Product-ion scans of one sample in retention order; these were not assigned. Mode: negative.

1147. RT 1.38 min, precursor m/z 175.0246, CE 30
1. 98.061   100
2. 108.991   40
3. 144.867   35

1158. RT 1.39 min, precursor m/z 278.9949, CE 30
1. 78.959   3
2. 80.965   4
3. 169.062   4
4. 195.041   2
5. 197.057   3
6. 201.071   4
7. 202.079   100
8. 203.086   50
9. 225.008   12
10. 242.176   8

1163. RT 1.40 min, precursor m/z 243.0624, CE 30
1. 130.087   3
2. 181.160   36
3. 182.163   6
4. 198.113   2
5. 198.186   4
6. 199.182   3
7. 202.079   13
8. 203.086   6
9. 224.166   11
10. 225.149   100
11. 226.153   20

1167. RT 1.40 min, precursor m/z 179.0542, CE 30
1. 56.014   6
2. 70.946   9
3. 93.022   7
4. 97.041   6
5. 108.945   6
6. 113.036   6
7. 134.061   100
8. 135.045   24
9. 135.066   15
10. 136.027   10
11. 179.054   12

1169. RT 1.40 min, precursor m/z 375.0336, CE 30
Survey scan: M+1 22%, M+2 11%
1. 78.959   37
2. 130.088   4
3. 202.079   48
4. 203.086   23
5. 226.997   100
6. 227.997   7

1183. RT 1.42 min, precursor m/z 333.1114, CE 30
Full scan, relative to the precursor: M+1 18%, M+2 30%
1. 52.923   3
2. 128.036   6
3. 138.016   3
4. 182.813   3
5. 201.071   4
6. 202.079   100
7. 202.102   5
8. 203.086   51
9. 217.848   3
10. 241.067   4

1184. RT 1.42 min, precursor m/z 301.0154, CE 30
1. 70.946   2
2. 78.959   100
3. 198.992   4
4. 201.070   2
5. 202.055   3
6. 202.079   71
7. 202.102   4
8. 203.086   39
9. 248.976   3
10. 282.995   7

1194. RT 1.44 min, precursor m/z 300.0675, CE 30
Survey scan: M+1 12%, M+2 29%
1. 78.959   41
2. 96.960   3
3. 138.971   3
4. 198.993   11
5. 202.079   100
6. 203.086   43
7. 241.848   3
8. 274.219   3
9. 282.996   9

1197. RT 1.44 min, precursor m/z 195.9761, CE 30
1. 70.946   4
2. 72.943   4
3. 87.973   3
4. 89.970   3
5. 124.040   3
6. 125.016   100
7. 152.027   7
8. 178.984   2

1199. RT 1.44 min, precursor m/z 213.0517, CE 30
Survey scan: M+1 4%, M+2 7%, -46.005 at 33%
1. 79.903   2
2. 123.057   4
3. 132.046   6
4. 138.009   3
5. 141.011   3
6. 151.051   13
7. 153.032   4
8. 195.041   7
9. 202.079   100
10. 202.977   3
11. 203.086   43
12. 213.053   5

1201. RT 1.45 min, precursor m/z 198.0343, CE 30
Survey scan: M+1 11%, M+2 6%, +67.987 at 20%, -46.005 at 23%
1. 72.943   5
2. 73.971   56
3. 74.007   10
4. 89.970   2
5. 92.928   3
6. 117.013   3
7. 125.016   100
8. 126.020   21
9. 126.056   4
10. 127.013   57
11. 128.018   3
12. 154.024   3
13. 155.028   32
14. 163.841   4

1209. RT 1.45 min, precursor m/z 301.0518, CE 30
1. 70.946   4
2. 78.959   50
3. 87.973   2
4. 96.960   4
5. 101.035   3
6. 138.971   3
7. 140.977   3
8. 198.991   6
9. 202.079   100
10. 203.086   46
11. 241.948   3
12. 282.993   4

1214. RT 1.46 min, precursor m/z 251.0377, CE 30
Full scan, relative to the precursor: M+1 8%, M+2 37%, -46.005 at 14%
1. 55.916   3
2. 58.084   3
3. 80.965   5
4. 84.991   9
5. 113.140   3
6. 155.028   8
7. 166.062   24
8. 196.994   3
9. 202.079   100
10. 202.102   6
11. 203.087   42
12. 215.061   6
13. 251.034   4

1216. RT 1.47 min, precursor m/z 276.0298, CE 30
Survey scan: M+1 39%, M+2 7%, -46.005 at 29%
1. 80.965   47
2. 108.045   6
3. 110.036   5
4. 113.035   6
5. 124.041   11
6. 126.056   5
7. 139.051   8
8. 141.067   32
9. 149.036   11
10. 151.051   24
11. 152.036   13
12. 166.062   100
13. 169.062   20
14. 194.057   19
15. 195.041   50
16. 202.079   25
17. 203.087   11
18. 241.046   6

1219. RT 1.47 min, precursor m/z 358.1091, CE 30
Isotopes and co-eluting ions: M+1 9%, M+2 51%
1. 101.141   3
2. 142.973   4
3. 191.021   3
4. 202.079   100
5. 203.085   37

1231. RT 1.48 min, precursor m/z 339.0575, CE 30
1. 196.013   29
2. 202.079   54
3. 203.086   24
4. 339.059   100

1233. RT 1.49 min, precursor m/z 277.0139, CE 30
1. 80.965   42
2. 122.136   3
3. 139.051   5
4. 140.930   3
5. 142.072   4
6. 149.036   6
7. 151.051   3
8. 152.036   3
9. 166.062   55
10. 167.046   4
11. 167.065   6
12. 194.058   11
13. 195.041   43
14. 195.061   5
15. 196.044   4
16. 202.079   100
17. 203.086   45
18. 241.083   3

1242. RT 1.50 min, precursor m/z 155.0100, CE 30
1. 41.999   31
2. 45.000   15
3. 74.007   100
4. 80.965   42
5. 94.925   38
6. 96.922   21
7. 111.021   15

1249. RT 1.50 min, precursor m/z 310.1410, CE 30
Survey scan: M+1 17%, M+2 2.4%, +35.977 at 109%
1. 127.064   3
2. 202.055   5
3. 202.079   100
4. 202.102   6
5. 203.086   48

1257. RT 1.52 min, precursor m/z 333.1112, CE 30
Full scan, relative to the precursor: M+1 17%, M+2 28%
1. 74.007   8
2. 106.936   3
3. 192.050   8
4. 202.079   100
5. 203.086   44
6. 255.116   3

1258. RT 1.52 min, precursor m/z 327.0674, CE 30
1. 140.977   4
2. 168.991   3
3. 169.194   3
4. 202.079   100
5. 203.086   44

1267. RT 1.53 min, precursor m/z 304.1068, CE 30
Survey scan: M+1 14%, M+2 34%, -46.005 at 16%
1. 113.036   5
2. 180.077   4
3. 197.094   3
4. 202.079   100
5. 203.086   37
6. 224.066   3
7. 249.216   3
8. 268.130   8

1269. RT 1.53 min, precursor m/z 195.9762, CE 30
1. 70.946   2
2. 124.041   2
3. 125.016   100
4. 152.027   29

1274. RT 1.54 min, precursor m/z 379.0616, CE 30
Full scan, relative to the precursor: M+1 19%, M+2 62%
1. 60.046   2
2. 71.025   7
3. 73.899   3
4. 125.016   62
5. 137.017   8
6. 171.105   3
7. 181.007   47
8. 182.009   4
9. 198.034   7
10. 201.071   5
11. 202.079   100
12. 203.086   48
13. 209.050   3
14. 261.020   3
15. 379.063   9

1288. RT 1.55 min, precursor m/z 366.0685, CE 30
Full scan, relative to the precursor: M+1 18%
1. 196.013   13
2. 202.079   100
3. 203.086   43
4. 366.068   41

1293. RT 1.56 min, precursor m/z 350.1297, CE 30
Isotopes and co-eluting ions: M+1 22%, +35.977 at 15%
1. 96.961   4
2. 125.017   8
3. 126.019   3
4. 127.012   3
5. 152.028   4
6. 202.079   100
7. 202.102   5
8. 203.086   40
9. 284.734   3

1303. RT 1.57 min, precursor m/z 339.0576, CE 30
1. 196.012   18
2. 202.079   100
3. 203.087   43
4. 309.048   10
5. 339.059   54

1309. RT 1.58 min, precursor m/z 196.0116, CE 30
1. 70.946   3
2. 72.943   2
3. 125.016   100
4. 152.027   32
5. 153.006   3
6. 153.031   2
7. 196.012   20

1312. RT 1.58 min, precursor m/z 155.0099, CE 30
1. 41.998   56
2. 74.007   100
3. 80.965   38
4. 81.878   28
5. 94.925   35
6. 98.001   26
7. 114.990   25
8. 140.148   29

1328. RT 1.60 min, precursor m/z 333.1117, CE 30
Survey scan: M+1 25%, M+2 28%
1. 74.007   4
2. 192.048   4
3. 202.079   100
4. 203.086   52

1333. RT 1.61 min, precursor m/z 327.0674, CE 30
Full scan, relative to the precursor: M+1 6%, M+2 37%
1. 194.050   3
2. 202.079   100
3. 203.087   49

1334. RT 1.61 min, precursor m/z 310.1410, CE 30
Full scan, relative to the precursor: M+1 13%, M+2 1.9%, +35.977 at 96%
1. 75.987   3
2. 166.965   3
3. 202.055   6
4. 202.079   100
5. 203.086   48

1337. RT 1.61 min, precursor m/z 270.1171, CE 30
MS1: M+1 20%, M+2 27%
1. 94.925   5
2. 155.082   4
3. 156.067   3
4. 200.818   3
5. 202.079   100
6. 202.102   6
7. 203.086   58
8. 209.253   4

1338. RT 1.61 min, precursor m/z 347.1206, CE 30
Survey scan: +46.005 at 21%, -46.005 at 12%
1. 54.963   4
2. 80.965   4
3. 95.081   3
4. 144.067   7
5. 169.062   8
6. 195.115   5
7. 201.025   3
8. 202.079   100
9. 203.087   46
10. 207.114   11
11. 248.143   3
12. 266.151   33
13. 267.155   7
14. 292.131   6
15. 310.141   67
16. 310.184   5
17. 311.144   16
18. 312.153   4

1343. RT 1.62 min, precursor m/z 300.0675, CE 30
1. 70.946   3
2. 78.959   12
3. 96.960   14
4. 99.009   4
5. 138.971   9
6. 180.982   5
7. 198.992   32
8. 201.070   4
9. 202.057   4
10. 202.079   100
11. 202.102   6
12. 203.086   40
13. 282.991   3

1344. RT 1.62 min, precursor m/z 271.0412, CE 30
1. 92.929   3
2. 96.874   3
3. 97.041   5
4. 110.036   7
5. 156.066   4
6. 202.055   6
7. 202.079   100
8. 203.086   51
9. 225.223   8

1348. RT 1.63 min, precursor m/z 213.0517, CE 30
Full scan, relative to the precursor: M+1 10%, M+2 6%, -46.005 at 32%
1. 50.009   3
2. 84.865   3
3. 123.056   6
4. 141.011   4
5. 150.876   3
6. 151.052   16
7. 169.086   5
8. 195.042   8
9. 202.079   100
10. 203.086   48
11. 213.051   3

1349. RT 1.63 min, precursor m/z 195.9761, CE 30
1. 70.946   3
2. 89.970   2
3. 124.041   3
4. 125.016   100
5. 151.051   2
6. 152.027   33
7. 153.005   7
8. 153.030   2

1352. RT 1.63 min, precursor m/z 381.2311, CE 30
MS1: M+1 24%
1. 91.117   3
2. 96.960   4
3. 107.962   3
4. 110.019   3
5. 125.016   4
6. 202.079   100
7. 203.086   48
8. 381.231   95

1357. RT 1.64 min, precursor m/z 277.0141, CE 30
1. 80.965   45
2. 97.123   3
3. 125.035   3
4. 134.038   3
5. 139.051   4
6. 141.066   3
7. 149.036   11
8. 158.049   3
9. 166.062   50
10. 167.066   6
11. 194.057   10
12. 195.041   46
13. 202.079   100
14. 203.087   50

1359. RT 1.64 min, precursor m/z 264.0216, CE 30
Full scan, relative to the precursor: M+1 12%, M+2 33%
1. 57.976   20
2. 96.960   8
3. 200.051   3
4. 202.079   100
5. 203.086   45

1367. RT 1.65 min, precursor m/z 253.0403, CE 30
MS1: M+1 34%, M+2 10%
1. 57.976   23
2. 59.928   3
3. 125.016   4
4. 152.027   4
5. 202.055   6
6. 202.079   100
7. 203.086   50
8. 206.799   4
9. 210.053   3

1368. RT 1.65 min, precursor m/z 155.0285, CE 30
1. 41.999   60
2. 74.007   100
3. 77.074   25
4. 84.010   30
5. 85.040   26
6. 94.925   64
7. 112.015   42
8. 125.892   38

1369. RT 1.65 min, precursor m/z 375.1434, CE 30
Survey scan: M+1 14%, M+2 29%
1. 61.989   5
2. 78.959   8
3. 91.064   3
4. 202.079   100
5. 203.086   49
6. 209.094   3
7. 226.996   15
8. 279.721   3
9. 339.165   6

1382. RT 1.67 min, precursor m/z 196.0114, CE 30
1. 70.946   3
2. 72.943   4
3. 87.973   3
4. 89.970   3
5. 124.041   3
6. 125.016   100
7. 151.052   3
8. 152.027   32
9. 153.007   2
10. 196.011   16

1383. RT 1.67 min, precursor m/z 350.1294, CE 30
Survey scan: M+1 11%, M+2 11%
1. 94.012   3
2. 125.016   4
3. 202.079   100
4. 203.086   44
5. 312.159   3

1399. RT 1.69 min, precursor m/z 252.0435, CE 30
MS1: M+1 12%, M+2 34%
1. 54.053   3
2. 57.976   11
3. 80.965   4
4. 125.017   18
5. 152.027   13
6. 153.031   2
7. 166.063   4
8. 201.070   4
9. 202.055   6
10. 202.079   100
11. 202.102   6
12. 203.086   50

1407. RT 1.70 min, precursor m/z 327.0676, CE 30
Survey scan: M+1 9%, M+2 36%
1. 202.079   100
2. 203.086   45

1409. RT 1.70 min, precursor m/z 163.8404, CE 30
1. 66.010   6
2. 66.093   4
3. 83.991   5
4. 85.094   3
5. 91.055   100
6. 92.059   13
7. 96.967   4
8. 120.031   6
9. 127.897   5
10. 134.024   6
11. 135.043   5
12. 163.840   32

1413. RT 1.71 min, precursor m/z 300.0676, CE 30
1. 78.959   16
2. 96.960   7
3. 99.008   12
4. 138.971   6
5. 180.981   5
6. 198.992   31
7. 202.079   100
8. 203.086   46

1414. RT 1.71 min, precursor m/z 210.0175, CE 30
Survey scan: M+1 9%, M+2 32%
1. 84.991   8
2. 140.035   17
3. 166.014   2
4. 193.990   3
5. 202.055   6
6. 202.079   100
7. 203.087   47

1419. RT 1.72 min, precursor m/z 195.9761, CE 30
1. 70.946   3
2. 72.943   2
3. 87.973   3
4. 124.041   4
5. 125.016   100
6. 152.027   29

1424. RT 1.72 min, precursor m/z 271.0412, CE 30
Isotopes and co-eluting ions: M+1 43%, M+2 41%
1. 97.041   4
2. 110.036   4
3. 201.071   4
4. 202.079   100
5. 203.087   52
6. 225.222   5

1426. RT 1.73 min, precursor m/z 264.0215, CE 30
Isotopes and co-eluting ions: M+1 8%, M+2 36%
1. 57.976   100
2. 61.988   4
3. 78.959   4
4. 80.965   10
5. 96.960   33
6. 97.041   4
7. 152.996   5
8. 158.028   5
9. 166.062   6
10. 167.083   5
11. 171.007   5
12. 193.098   7
13. 201.034   10
14. 201.071   4
15. 202.079   84
16. 202.102   5
17. 203.087   36
18. 221.130   9

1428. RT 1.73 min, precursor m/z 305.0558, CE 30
1. 79.981   3
2. 80.965   4
3. 113.036   11
4. 125.035   3
5. 141.067   3
6. 143.047   3
7. 143.065   3
8. 149.036   3
9. 162.068   4
10. 180.078   16
11. 197.093   4
12. 202.079   100
13. 202.102   5
14. 203.086   52
15. 224.069   7
16. 268.132   6

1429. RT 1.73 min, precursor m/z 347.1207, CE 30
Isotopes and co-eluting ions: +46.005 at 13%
1. 80.966   4
2. 126.057   5
3. 143.065   3
4. 165.802   3
5. 169.061   5
6. 195.114   6
7. 202.055   6
8. 202.079   100
9. 203.086   45
10. 207.114   8
11. 243.870   3
12. 266.151   30
13. 267.154   8
14. 292.128   4
15. 310.140   52
16. 311.143   18

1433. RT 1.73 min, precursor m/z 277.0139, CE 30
1. 80.965   40
2. 96.856   3
3. 124.041   5
4. 139.051   5
5. 149.036   9
6. 157.044   3
7. 166.062   48
8. 167.047   4
9. 167.065   6
10. 169.064   4
11. 194.058   9
12. 195.041   37
13. 195.061   5
14. 198.114   4
15. 202.079   100
16. 203.086   43

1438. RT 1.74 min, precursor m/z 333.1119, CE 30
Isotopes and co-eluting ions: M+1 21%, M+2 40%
1. 74.902   4
2. 179.859   3
3. 201.072   5
4. 202.055   6
5. 202.079   100
6. 202.102   7
7. 203.086   51

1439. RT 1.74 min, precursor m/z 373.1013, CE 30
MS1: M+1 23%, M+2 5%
1. 61.988   9
2. 67.049   3
3. 197.092   6
4. 202.079   100
5. 202.102   6
6. 203.086   48
7. 361.102   3

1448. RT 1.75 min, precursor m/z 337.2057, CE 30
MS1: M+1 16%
1. 122.854   3
2. 158.858   3
3. 201.073   4
4. 202.079   100
5. 202.938   3
6. 203.087   51
7. 272.830   3
8. 337.206   80

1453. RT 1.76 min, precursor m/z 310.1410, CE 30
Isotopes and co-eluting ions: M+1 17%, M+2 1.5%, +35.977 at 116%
1. 123.132   3
2. 202.079   100
3. 203.086   44
4. 208.117   3
5. 209.200   3
6. 228.939   3

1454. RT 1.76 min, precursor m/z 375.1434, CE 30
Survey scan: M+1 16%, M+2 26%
1. 61.988   5
2. 78.959   4
3. 197.095   3
4. 202.079   100
5. 203.086   45
6. 226.997   8
7. 339.168   3
8. 341.044   3

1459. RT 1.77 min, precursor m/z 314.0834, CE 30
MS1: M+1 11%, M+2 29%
1. 201.073   3
2. 202.079   100
3. 202.102   6
4. 203.086   40

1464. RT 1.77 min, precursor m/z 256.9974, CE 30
1. 80.965   5
2. 96.960   15
3. 113.024   5
4. 187.938   3
5. 192.042   4
6. 202.021   6
7. 202.079   100
8. 203.086   52
9. 210.992   7
10. 212.166   4
11. 256.998   11

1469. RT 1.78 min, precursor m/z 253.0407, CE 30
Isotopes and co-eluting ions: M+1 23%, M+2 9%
1. 57.976   25
2. 166.062   5
3. 202.055   6
4. 202.079   100
5. 203.086   44

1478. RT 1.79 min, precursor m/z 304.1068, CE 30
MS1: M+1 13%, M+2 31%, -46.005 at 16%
1. 61.989   3
2. 101.863   3
3. 113.036   5
4. 126.055   3
5. 143.083   3
6. 144.836   3
7. 180.079   5
8. 197.094   3
9. 202.079   100
10. 202.102   6
11. 203.087   45
12. 203.870   3
13. 224.068   4
14. 268.131   7

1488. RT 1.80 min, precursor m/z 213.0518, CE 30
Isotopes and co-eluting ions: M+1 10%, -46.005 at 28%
1. 53.024   3
2. 85.041   4
3. 113.035   3
4. 123.057   6
5. 130.041   3
6. 141.067   4
7. 151.051   12
8. 169.063   3
9. 195.042   6
10. 202.055   5
11. 202.079   100
12. 203.086   55

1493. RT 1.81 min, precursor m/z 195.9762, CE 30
1. 70.946   4
2. 72.943   3
3. 87.973   3
4. 89.970   3
5. 98.025   3
6. 124.041   4
7. 125.016   100
8. 151.052   3
9. 152.027   29

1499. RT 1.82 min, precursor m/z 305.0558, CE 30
1. 61.988   3
2. 113.036   6
3. 126.057   3
4. 153.067   3
5. 162.068   3
6. 180.077   10
7. 202.055   5
8. 202.079   100
9. 203.086   49
10. 224.068   3
11. 268.131   6

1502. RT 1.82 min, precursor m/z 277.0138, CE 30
1. 80.965   56
2. 97.041   4
3. 122.961   3
4. 134.037   3
5. 139.051   8
6. 141.068   3
7. 149.035   14
8. 166.062   61
9. 167.048   3
10. 167.067   10
11. 194.057   10
12. 195.041   51
13. 195.062   5
14. 202.079   100
15. 202.102   6
16. 203.086   53

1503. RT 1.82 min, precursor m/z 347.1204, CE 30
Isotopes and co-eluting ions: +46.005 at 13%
1. 54.077   3
2. 80.965   3
3. 126.056   4
4. 144.067   5
5. 169.062   7
6. 195.114   6
7. 201.069   5
8. 202.055   6
9. 202.079   100
10. 203.086   48
11. 207.113   5
12. 213.786   3
13. 266.150   27
14. 267.153   6
15. 292.131   5
16. 310.141   50
17. 311.144   14
18. 312.153   5

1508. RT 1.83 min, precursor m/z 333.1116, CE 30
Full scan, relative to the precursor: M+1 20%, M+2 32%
1. 162.984   3
2. 172.995   3
3. 202.079   100
4. 203.087   49
5. 322.811   3

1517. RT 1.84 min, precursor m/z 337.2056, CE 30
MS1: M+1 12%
1. 73.982   3
2. 181.892   3
3. 201.070   4
4. 202.055   6
5. 202.079   100
6. 203.048   3
7. 203.086   51
8. 224.941   3
9. 240.223   3
10. 275.090   3
11. 337.207   78

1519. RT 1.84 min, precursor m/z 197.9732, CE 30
1. 72.943   3
2. 73.971   18
3. 74.007   2
4. 89.970   2
5. 124.041   3
6. 125.016   100
7. 126.019   15
8. 126.056   3
9. 127.013   37
10. 154.024   13
11. 155.028   9
12. 163.840   2

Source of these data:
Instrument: Thermo Orbitrap Exploris 120
Study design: Untargeted metabolomics of wild-type and CRISPR TIGAR-knockout HT-29 Cl.16E goblet-like colon cells grown in bicarbonate-free DMEM with dialyzed serum. The design compares knockout with wild type, three biological replicates each, to see effects on the pentose phosphate pathway.
Run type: pooled QC
Sample: material: Tumor cells; chromatography: HILIC; ACQUITY UPLC BEH Amide (150 x 2.1 mm, 1.7 μm)
Title: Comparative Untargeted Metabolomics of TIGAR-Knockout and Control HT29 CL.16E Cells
